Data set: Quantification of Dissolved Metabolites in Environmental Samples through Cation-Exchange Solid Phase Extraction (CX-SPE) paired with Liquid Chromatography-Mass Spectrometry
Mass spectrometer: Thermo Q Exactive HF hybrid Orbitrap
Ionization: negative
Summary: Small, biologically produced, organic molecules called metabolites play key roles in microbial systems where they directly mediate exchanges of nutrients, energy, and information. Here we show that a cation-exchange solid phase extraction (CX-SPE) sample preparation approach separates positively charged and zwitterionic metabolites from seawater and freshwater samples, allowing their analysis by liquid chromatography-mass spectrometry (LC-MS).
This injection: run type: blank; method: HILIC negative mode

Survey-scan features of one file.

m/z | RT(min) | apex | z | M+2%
210.059 | 0.10 | 1.8e7 | 1 | -
226.054 | 0.10 | 2.4e6 | 1 | 4
141.001 | 0.10 | 2.4e6 | 1 | 5
182.028 | 0.10 | 1.6e6 | - | -
184.007 | 0.10 | 1.5e6 | 1 | 4
228.070 | 0.10 | 8.3e5 | 1 | -
214.080 | 0.10 | 5.1e5 | 1 | -
69.008 | 0.10 | 3.7e5 | - | -
61.987 | 0.13 | 1.3e7 | - | -
85.999 | 0.13 | 1.0e7 | - | -
66.009 | 0.13 | 1.2e6 | - | -
116.928 | 0.15 | 2.0e7 | - | -
96.959 | 0.15 | 2.3e6 | - | -
194.906 | 0.15 | 1.6e6 | - | -
80.964 | 0.15 | 1.6e6 | - | -
99.925 | 0.15 | 6.0e5 | - | -
88.003 | 0.15 | 4.0e5 | - | -
157.015 | 0.16 | 5.3e5 | 1 | -
111.055 | 0.18 | 4.6e5 | - | -
123.067 | 0.18 | 3.8e5 | - | -
106.040 | 0.20 | 1.7e7 | 1 | -
83.024 | 0.20 | 2.4e6 | 1 | -
107.035 | 0.20 | 2.3e6 | 1 | -
109.040 | 0.20 | 2.2e6 | 1 | -
65.013 | 0.20 | 2.0e6 | 1 | -
91.029 | 0.20 | 2.0e6 | 1 | 3
132.056 | 0.20 | 1.7e6 | 1 | 3
82.040 | 0.20 | 1.6e6 | 1 | 6
92.024 | 0.20 | 1.2e6 | 1 | 12
120.056 | 0.20 | 1.1e6 | - | -
145.051 | 0.20 | 1.1e6 | 1 | -
121.051 | 0.20 | 1.0e6 | - | -
130.040 | 0.20 | 9.2e5 | 1 | 6
133.051 | 0.20 | 7.8e5 | 1 | 25
105.045 | 0.20 | 7.7e5 | - | -
163.062 | 0.20 | 7.4e5 | 1 | -
136.051 | 0.20 | 7.2e5 | - | -
81.045 | 0.20 | 7.1e5 | - | -
148.051 | 0.20 | 7.1e5 | - | -
131.036 | 0.20 | 7.0e5 | 1 | 25
